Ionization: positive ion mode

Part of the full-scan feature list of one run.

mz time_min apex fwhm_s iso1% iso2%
285.691 2.42 1.4e4 2 - -
442.556 2.42 9.6e3 2 76 -
255.942 2.43 1.2e4 7 - -
283.499 2.43 9.8e3 2 - -
295.482 2.43 8.8e3 2 44 -
442.718 2.43 7.9e3 2 78 -
341.200 2.43 7.9e3 2 44 -
473.318 2.43 5.7e3 2 - -
350.211 2.43 5.7e3 2 40 -
477.221 2.43 5.6e3 3 68 -
530.292 2.43 4.4e3 1 63 -
283.006 2.43 4.0e3 2 - -
511.256 2.43 1.5e4 2 80 -
279.092 2.43 7.5e3 19 - -
696.347 2.43 6.0e3 2 68 -
284.182 2.44 9.9e3 2 - -
475.915 2.44 8.5e3 2 - -
562.760 2.44 6.9e3 2 63 -
388.160 2.44 4.9e3 2 - -
339.203 2.44 1.9e4 2 56 -
388.553 2.44 1.4e4 2 61 -
508.299 2.44 8.7e3 2 51 -
547.274 2.45 8.0e3 2 - -
586.287 2.45 7.4e3 2 63 -
155.154 2.45 6.3e3 3 - -
293.115 2.45 6.1e3 2 30 -
619.259 2.45 5.8e3 2 60 -
466.598 2.45 4.9e3 2 - -
218.977 2.45 4.7e3 5 - -
403.888 2.45 2.4e4 2 67 -
648.772 2.45 1.9e4 2 64 -
430.847 2.45 1.6e4 2 62 -
466.270 2.45 8.0e3 2 - -
391.196 2.45 7.8e3 2 45 -
355.932 2.45 7.0e3 2 45 -
416.537 2.45 6.5e3 1 - -
359.230 2.45 5.3e3 1 - -
480.275 2.46 2.1e4 2 72 -
605.327 2.46 1.4e4 2 64 -
426.258 2.46 1.0e4 2 44 -
637.779 2.46 9.9e3 2 66 -
659.763 2.46 8.4e3 3 70 -
452.235 2.46 8.3e3 2 52 -
645.762 2.46 7.0e3 3 - -
699.242 2.46 6.0e3 3 71 -
656.755 2.46 5.5e3 2 87 -
471.532 2.46 5.4e3 1 - -
360.460 2.46 4.4e3 2 37 -
411.566 2.46 4.1e3 5 64 -
118.122 2.46 6.2e3 24 - -
480.741 2.46 4.5e3 1 - -
488.284 2.47 9.6e3 2 45 -
416.569 2.47 9.5e3 1 67 -
506.518 2.47 8.0e3 2 - -
272.936 2.47 7.4e3 4 - -
506.267 2.47 6.4e3 2 73 -
356.180 2.47 6.0e3 4 - -
302.188 2.47 6.0e3 2 - -
479.772 2.47 4.9e3 2 - -
687.369 2.48 1.5e4 2 70 -
471.232 2.48 1.2e4 2 74 -
353.676 2.48 1.0e4 2 - -
474.236 2.48 9.7e3 4 74 -
353.930 2.48 7.4e3 2 - -
236.999 2.48 5.1e3 2 - -
319.133 2.48 4.2e3 2 - -
588.782 2.48 4.2e3 2 75 -
354.701 2.48 9.8e3 2 - -
354.954 2.48 7.2e3 2 - -
355.927 2.48 7.2e3 3 - -
491.620 2.48 5.5e3 2 57 -
472.931 2.48 5.2e3 1 - -
364.213 2.48 4.8e3 2 - -
461.583 2.48 4.6e3 2 51 -
413.204 2.48 4.3e3 2 - -
346.702 2.48 4.1e3 2 - -
301.119 2.49 6.3e3 3 - -
377.187 2.49 5.0e3 3 - -
382.858 2.49 1.4e4 2 49 -
174.021 2.49 1.1e4 2 - -
573.782 2.49 6.8e3 2 66 -
364.535 2.49 5.1e3 2 - -
456.907 2.49 4.9e3 2 - -
333.881 2.49 4.2e3 2 - -
371.216 2.49 4.2e3 2 - -
321.522 2.49 4.0e3 2 79 -
327.522 2.50 1.7e4 2 49 -
522.290 2.50 1.3e4 2 49 -
509.755 2.50 7.0e3 2 53 -
417.741 2.50 6.8e3 2 58 -
340.170 2.50 5.8e3 3 50 -
354.178 2.50 5.2e3 3 - -
526.590 2.50 5.0e3 2 77 -
499.297 2.50 1.0e4 2 - -
520.244 2.50 9.5e3 3 - -
760.882 2.50 6.6e3 3 83 -
398.687 2.50 6.1e3 2 - -
520.572 2.51 6.8e3 3 - -
468.758 2.51 4.8e3 2 - -
391.554 2.51 2.5e4 2 55 -
586.822 2.51 1.4e4 2 65 -
404.205 2.51 7.9e3 2 74 -
667.859 2.51 7.4e3 2 - -
423.733 2.51 7.3e3 2 - -
457.892 2.51 6.3e3 2 76 -
334.850 2.51 5.4e3 3 - -
601.763 2.51 5.3e3 3 59 -
343.671 2.51 4.9e3 2 - -
427.738 2.51 4.9e3 2 - -
218.974 2.51 4.5e3 9 - -
598.759 2.51 4.2e3 3 - -
198.939 2.52 1.8e4 1 - -
188.917 2.52 1.3e4 2 - -
273.955 2.52 1.2e4 30 - -
231.907 2.52 1.2e4 117 - -
120.080 2.52 1.1e4 1 - -
151.034 2.52 1.0e4 62 - -
280.094 2.52 7.5e3 1 - -
216.950 2.52 4.9e3 2 - -
229.142 2.52 4.3e3 8 - -
448.521 2.52 1.6e4 2 - -
585.372 2.52 1.1e4 2 - -
675.286 2.52 6.9e3 2 73 -
672.274 2.52 6.2e3 2 - -
579.783 2.52 5.7e3 2 58 -
449.189 2.52 5.5e3 2 - -
664.794 2.52 4.9e3 2 - -
392.228 2.52 4.2e3 2 - -
352.206 2.52 4.2e3 4 - -
470.714 2.53 8.3e3 3 57 -
326.797 2.53 7.4e3 2 - -
486.515 2.53 4.6e3 2 65 -
392.930 2.53 1.8e4 2 - -
523.900 2.53 9.6e3 2 - -
393.177 2.53 9.3e3 1 - -
517.910 2.53 7.4e3 2 84 -
490.203 2.53 6.5e3 2 53 -
535.882 2.53 6.4e3 2 75 -
473.742 2.53 4.8e3 2 54 -
402.412 2.53 4.3e3 2 - -
783.368 2.53 4.1e3 2 84 -
361.197 2.54 1.6e4 2 39 -
371.225 2.54 1.1e4 2 68 -
396.874 2.54 9.8e3 2 62 -
556.335 2.54 6.5e3 2 50 -
462.165 2.54 1.3e4 2 45 -
413.232 2.54 1.2e4 2 81 -
619.340 2.54 1.2e4 2 66 -
497.685 2.54 1.0e4 2 49 -
784.353 2.54 9.4e3 3 45 -
130.158 2.54 9.0e3 3 - -
415.704 2.54 9.0e3 2 - -
490.677 2.54 7.3e3 2 56 -
332.126 2.54 6.8e3 3 42 -
327.457 2.54 4.7e3 2 - -
454.179 2.54 4.7e3 3 72 -
420.918 2.54 4.5e3 3 95 -
308.448 2.54 4.4e3 2 - -
471.705 2.54 4.4e3 2 - -
755.562 2.54 4.3e3 3 - -
418.648 2.54 4.1e3 2 - -
504.677 2.54 4.1e3 2 - -
709.330 2.55 2.1e4 2 68 -
588.776 2.55 1.8e4 3 8 -
416.216 2.55 1.7e4 2 60 -
588.526 2.55 1.3e4 2 86 -
731.311 2.55 1.1e4 2 79 -
485.871 2.55 1.0e4 2 102 -
553.795 2.55 8.6e3 2 - -
334.486 2.55 8.0e3 2 58 -
619.839 2.55 7.4e3 2 40 -
425.878 2.55 6.6e3 3 - -
623.829 2.55 6.5e3 1 - -
364.656 2.55 5.9e3 2 - -
598.263 2.55 5.4e3 1 - -
501.228 2.55 5.3e3 2 - -
460.922 2.55 5.0e3 2 - -
720.317 2.55 4.6e3 2 82 -
428.869 2.55 4.3e3 2 - -
486.012 2.56 7.7e3 2 - -
365.157 2.56 7.3e3 2 18 -
784.692 2.56 5.4e3 3 95 -
301.698 2.56 4.9e3 2 - -
315.714 2.56 4.5e3 2 - -
624.321 2.56 4.2e3 2 - -
344.227 2.56 2.3e4 2 - -
272.933 2.56 7.5e3 7 - -
378.209 2.56 6.5e3 4 48 -
168.024 2.57 4.6e3 60 - -
425.236 2.57 4.0e3 3 56 -
424.907 2.57 7.2e3 3 - -
455.665 2.57 5.3e3 2 - -
624.790 2.58 8.7e3 2 - -
463.912 2.58 7.0e3 2 - -
546.780 2.58 6.9e3 2 - -
546.528 2.58 5.4e3 2 86 -
372.219 2.58 4.4e3 3 39 -
569.333 2.58 4.2e3 2 - -
465.256 2.58 1.1e4 2 48 -
470.915 2.58 5.4e3 2 - -
